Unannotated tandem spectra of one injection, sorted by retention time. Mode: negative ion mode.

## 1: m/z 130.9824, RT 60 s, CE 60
74.992	100
61.987	44
75.993	17
102.987	14

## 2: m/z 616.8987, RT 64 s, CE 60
102.987	100
130.983	33
104.985	16
285.819	10
349.843	9
384.195	9
164.854	9

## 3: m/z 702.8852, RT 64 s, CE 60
102.988	100
130.983	35
118.965	18
294.885	13
597.881	12

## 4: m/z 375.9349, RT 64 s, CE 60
61.987	100
102.987	21
92.958	11
120.953	10
324.378	6

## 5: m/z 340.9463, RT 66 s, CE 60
102.987	100
130.982	22
96.946	3

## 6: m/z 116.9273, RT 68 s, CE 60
99.924	100
116.927	15
100.925	10

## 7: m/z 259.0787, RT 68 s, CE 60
61.987	100
118.965	63
87.924	46
58.957	29
90.970	13
102.987	10
129.998	8
151.912	8
179.951	8
217.782	8
83.993	7

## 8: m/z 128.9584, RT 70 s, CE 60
61.987	100
92.342	4

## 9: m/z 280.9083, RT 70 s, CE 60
61.987	100
92.345	29
92.340	19
130.569	15
60.645	15
59.401	15
103.357	15
83.993	14
89.632	14
73.528	13

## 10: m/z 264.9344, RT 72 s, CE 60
61.987	100
251.889	29
139.171	28
178.188	25
59.013	23
210.925	22
128.140	22
152.971	21

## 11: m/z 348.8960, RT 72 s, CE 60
171.038	100
61.987	94
105.790	67
52.281	57

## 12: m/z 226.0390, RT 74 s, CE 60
80.964	100
102.987	11
79.956	9

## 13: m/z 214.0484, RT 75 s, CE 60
78.958	100
144.008	12

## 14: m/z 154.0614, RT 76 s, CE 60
79.956	100
96.958	16
78.958	10
93.045	6

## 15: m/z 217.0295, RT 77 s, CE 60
92.343	100
88.331	47
88.532	46
84.328	44
89.974	43
96.307	42
72.417	41
91.400	40
56.678	38
74.119	38
68.479	37

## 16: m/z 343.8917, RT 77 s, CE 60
127.869	100
124.890	21
129.866	18
166.162	14
273.238	13
98.015	11
70.989	11

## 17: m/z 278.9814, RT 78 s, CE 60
59.012	100
125.563	90
75.321	72
53.479	64
79.956	61
53.765	59
75.214	59
80.241	58

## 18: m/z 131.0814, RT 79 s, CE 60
88.039	100
122.770	94
71.012	87
55.810	84

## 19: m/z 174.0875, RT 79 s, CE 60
131.081	100
106.857	5
84.061	4
83.060	4

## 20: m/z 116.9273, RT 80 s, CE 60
99.924	100
116.927	16
100.924	8

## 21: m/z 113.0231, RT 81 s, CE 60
55.017	100
57.033	73
85.028	29
84.020	21

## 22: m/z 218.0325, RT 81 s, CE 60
186.014	100
79.956	98
89.730	97
57.616	94
119.921	89
50.665	87
92.340	86

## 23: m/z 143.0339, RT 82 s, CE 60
79.956	100
110.952	13
84.989	13
80.964	13
64.913	12
53.026	10

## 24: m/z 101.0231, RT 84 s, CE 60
92.342	100
55.017	31
56.862	25

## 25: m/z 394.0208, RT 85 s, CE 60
92.342	100
328.240	48
78.958	47
130.677	44
83.373	43
196.548	41
171.421	40
67.895	35

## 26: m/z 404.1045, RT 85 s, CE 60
61.987	100

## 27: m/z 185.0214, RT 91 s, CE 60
78.958	100
110.984	4

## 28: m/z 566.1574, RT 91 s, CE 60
61.987	100
78.958	3

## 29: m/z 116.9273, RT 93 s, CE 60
99.924	100
116.927	15
100.925	9

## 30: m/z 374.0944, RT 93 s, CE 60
61.987	100

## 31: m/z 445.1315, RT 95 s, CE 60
61.987	100

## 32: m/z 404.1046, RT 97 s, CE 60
61.987	100

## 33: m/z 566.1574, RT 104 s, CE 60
61.987	100
552.819	6
346.211	6
307.042	6
248.214	6
179.109	5
342.850	5

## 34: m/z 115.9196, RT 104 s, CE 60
99.924	100

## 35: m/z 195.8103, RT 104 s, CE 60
103.919	100
61.987	19

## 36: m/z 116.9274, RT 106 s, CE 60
99.924	100
116.927	17
100.925	8

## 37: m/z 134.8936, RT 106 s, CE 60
73.546	100
71.039	99

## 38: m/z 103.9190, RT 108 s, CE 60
103.919	100
87.924	70
86.064	6
52.079	5

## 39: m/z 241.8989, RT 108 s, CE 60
103.919	100
61.987	20

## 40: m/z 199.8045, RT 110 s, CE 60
61.987	100
114.950	69
99.925	17
72.919	15
59.953	15

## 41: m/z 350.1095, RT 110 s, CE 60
87.924	100
179.214	100
260.746	84
226.965	71
129.119	71

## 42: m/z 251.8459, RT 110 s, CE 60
103.919	100
61.987	93
80.964	83
186.124	71
157.186	60
91.040	55
138.113	51
177.976	51
138.925	49

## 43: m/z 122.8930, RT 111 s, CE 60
87.924	100
74.136	20
59.212	16
61.965	15
60.159	14

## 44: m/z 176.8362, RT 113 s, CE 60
61.987	100
58.855	43
82.630	43
123.867	42
116.910	42
129.400	41
111.318	41

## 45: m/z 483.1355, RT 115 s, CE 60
138.131	100
123.109	98
288.974	97
314.161	89

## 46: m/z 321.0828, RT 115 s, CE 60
118.965	100
208.923	52
277.220	45
259.349	42
105.168	40
133.192	39
60.528	35

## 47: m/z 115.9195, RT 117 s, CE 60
99.924	100

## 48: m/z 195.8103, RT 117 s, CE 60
103.919	100
61.987	21

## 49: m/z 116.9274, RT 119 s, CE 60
99.924	100
116.927	16
100.925	9

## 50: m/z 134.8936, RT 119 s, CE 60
99.334	100
92.345	96
63.234	77

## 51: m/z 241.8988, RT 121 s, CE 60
103.919	100
61.987	20

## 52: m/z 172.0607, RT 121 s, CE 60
99.924	100
138.686	18
74.469	15
74.473	14
92.344	14
76.407	13
118.459	12
73.199	12
75.776	12
63.886	12
67.900	11
54.839	11
63.143	11

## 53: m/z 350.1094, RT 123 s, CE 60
99.924	100
74.999	68
72.013	61
118.129	51
59.909	50

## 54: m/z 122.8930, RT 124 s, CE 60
87.924	100
92.343	40
86.015	23
76.989	20
84.526	17
58.671	17
95.584	17
52.254	16
55.369	16
57.616	15

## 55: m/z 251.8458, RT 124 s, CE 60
80.964	100
92.340	98
161.352	84
94.173	80
212.926	72
156.329	72
173.338	68

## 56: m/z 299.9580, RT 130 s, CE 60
92.341	100
103.919	100
79.133	92
243.550	91
228.699	75
130.645	70
55.929	69
87.712	61
90.352	60
56.865	59

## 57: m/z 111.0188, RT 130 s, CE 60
111.019	100
87.088	15
68.013	14
71.877	13

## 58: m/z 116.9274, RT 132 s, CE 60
99.924	100
116.927	14
100.924	10

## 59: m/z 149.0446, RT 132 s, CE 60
103.919	100
66.008	74
75.007	56
61.987	14

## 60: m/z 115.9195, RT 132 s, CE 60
99.924	100

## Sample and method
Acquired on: Thermo Q Exactive Orbitrap
Preparation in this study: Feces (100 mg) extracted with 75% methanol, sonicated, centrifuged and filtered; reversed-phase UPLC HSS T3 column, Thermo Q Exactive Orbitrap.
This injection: run type: pooled QC; chromatography: Reversed phase; ACQUITY UPLC HSS T3 (100 x 2.1mm, 1.8um); duration: 2 weeks; material: Feces
Study: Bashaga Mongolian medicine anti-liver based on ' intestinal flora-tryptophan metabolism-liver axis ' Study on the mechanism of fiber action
